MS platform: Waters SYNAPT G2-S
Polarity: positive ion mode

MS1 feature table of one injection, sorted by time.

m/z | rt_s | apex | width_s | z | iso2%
458.200 | 270 | 8.6e2 | 4 | - | -
188.107 | 270 | 7.9e2 | 4 | - | -
299.091 | 270 | 7.8e2 | 5 | - | -
396.110 | 270 | 6.8e2 | 4 | - | -
265.143 | 270 | 6.0e2 | 17 | - | -
236.110 | 270 | 5.8e2 | 5 | - | -
165.091 | 270 | 5.6e2 | 5 | - | -
285.103 | 270 | 5.1e2 | 5 | - | -
173.084 | 270 | 4.7e2 | 5 | - | -
581.668 | 270 | 4.6e2 | 7 | 3 | -
245.076 | 270 | 3.8e2 | 4 | - | -
267.120 | 270 | 3.6e2 | 11 | - | -
390.121 | 271 | 4.5e3 | 5 | 1 | -
197.063 | 271 | 1.6e3 | 5 | - | -
395.076 | 271 | 1.6e3 | 5 | - | -
299.127 | 271 | 7.3e2 | 5 | - | -
121.065 | 271 | 6.6e2 | 5 | - | -
433.126 | 271 | 6.2e2 | 4 | - | -
434.124 | 271 | 5.9e2 | 5 | 1 | -
441.243 | 271 | 5.8e2 | 4 | - | -
247.133 | 271 | 4.0e2 | 12 | - | -
257.081 | 272 | 1.0e3 | 4 | - | -
411.040 | 272 | 6.1e2 | 5 | - | -
267.158 | 272 | 5.1e2 | 7 | - | -
214.089 | 272 | 3.6e2 | 5 | - | -
372.238 | 273 | 1.1e3 | 7 | - | -
353.065 | 273 | 7.8e2 | 6 | - | -
159.957 | 273 | 5.6e2 | 40 | - | -
263.164 | 273 | 4.1e2 | 9 | - | -
297.170 | 276 | 3.7e2 | 5 | - | -
406.186 | 277 | 1.9e3 | 5 | - | -
226.144 | 277 | 1.7e3 | 6 | - | -
266.137 | 277 | 1.0e3 | 6 | - | -
194.117 | 277 | 4.4e2 | 14 | - | -
163.113 | 277 | 4.0e2 | 8 | - | -
232.181 | 278 | 9.3e2 | 5 | - | -
102.013 | 278 | 7.7e2 | 37 | - | -
150.091 | 279 | 8.6e2 | 4 | - | -
168.103 | 279 | 3.6e2 | 5 | - | -
285.076 | 280 | 1.3e3 | 5 | - | -
253.178 | 280 | 1.3e3 | 6 | - | -
461.107 | 280 | 3.9e2 | 4 | - | -
447.089 | 281 | 3.9e2 | 6 | - | -
269.081 | 282 | 6.9e3 | 5 | 1 | -
467.094 | 282 | 1.1e3 | 5 | - | -
200.129 | 283 | 3.5e3 | 5 | 1 | -
193.157 | 283 | 9.9e2 | 6 | - | -
175.149 | 283 | 7.7e2 | 5 | - | -
409.182 | 283 | 7.2e2 | 6 | - | -
125.096 | 283 | 6.7e2 | 4 | - | -
165.128 | 283 | 5.1e2 | 7 | - | -
238.075 | 283 | 3.6e2 | 11 | - | -
399.162 | 284 | 1.0e3 | 5 | - | -
201.149 | 284 | 8.8e2 | 5 | - | -
192.048 | 284 | 6.4e2 | 4 | - | -
147.117 | 284 | 5.6e2 | 4 | - | -
233.152 | 284 | 5.0e2 | 6 | - | -
222.110 | 284 | 4.7e2 | 7 | - | -
799.170 | 284 | 4.5e2 | 19 | - | -
359.170 | 284 | 4.0e2 | 6 | - | -
451.124 | 285 | 1.9e3 | 5 | - | -
275.092 | 285 | 1.8e3 | 6 | 1 | -
339.053 | 287 | 2.0e3 | 16 | - | -
213.021 | 287 | 7.2e2 | 15 | - | -
393.023 | 287 | 3.8e2 | 20 | - | -
260.074 | 287 | 3.7e2 | 4 | - | -
253.155 | 288 | 1.8e3 | 5 | - | -
239.059 | 288 | 1.2e3 | 7 | - | -
344.153 | 288 | 6.6e2 | 26 | 1 | -
561.106 | 288 | 5.2e2 | 4 | - | -
436.002 | 288 | 5.1e2 | 20 | - | -
327.123 | 289 | 1.6e3 | 4 | - | -
249.146 | 289 | 7.4e2 | 6 | - | -
299.091 | 289 | 7.2e2 | 8 | - | -
397.126 | 289 | 7.2e2 | 4 | - | -
223.095 | 289 | 7.0e2 | 8 | - | -
125.987 | 289 | 5.1e2 | 11 | - | -
363.006 | 289 | 4.3e2 | 7 | - | -
345.039 | 290 | 4.0e2 | 21 | - | -
376.976 | 291 | 5.9e2 | 18 | - | -
233.080 | 291 | 4.4e2 | 7 | - | -
137.060 | 291 | 3.9e2 | 23 | - | -
340.056 | 291 | 3.8e2 | 14 | - | -
481.070 | 291 | 3.7e2 | 8 | - | -
149.060 | 292 | 1.2e3 | 7 | 1 | -
267.157 | 292 | 9.5e2 | 7 | - | -
375.973 | 292 | 6.0e2 | 17 | - | -
416.994 | 292 | 5.0e2 | 17 | - | -
361.005 | 293 | 3.7e3 | 29 | - | -
237.148 | 293 | 4.1e2 | 6 | - | -
289.107 | 294 | 4.1e2 | 5 | - | -
123.044 | 295 | 3.3e3 | 30 | - | -
226.053 | 295 | 1.3e3 | 5 | - | -
244.105 | 295 | 7.0e2 | 27 | - | -
309.132 | 295 | 5.0e2 | 12 | - | -
422.039 | 295 | 4.0e2 | 14 | 1 | -
286.201 | 295 | 3.5e2 | 6 | - | -
107.049 | 296 | 1.1e3 | 36 | 1 | -
299.091 | 296 | 7.8e2 | 5 | - | -
376.980 | 296 | 4.8e2 | 15 | - | -
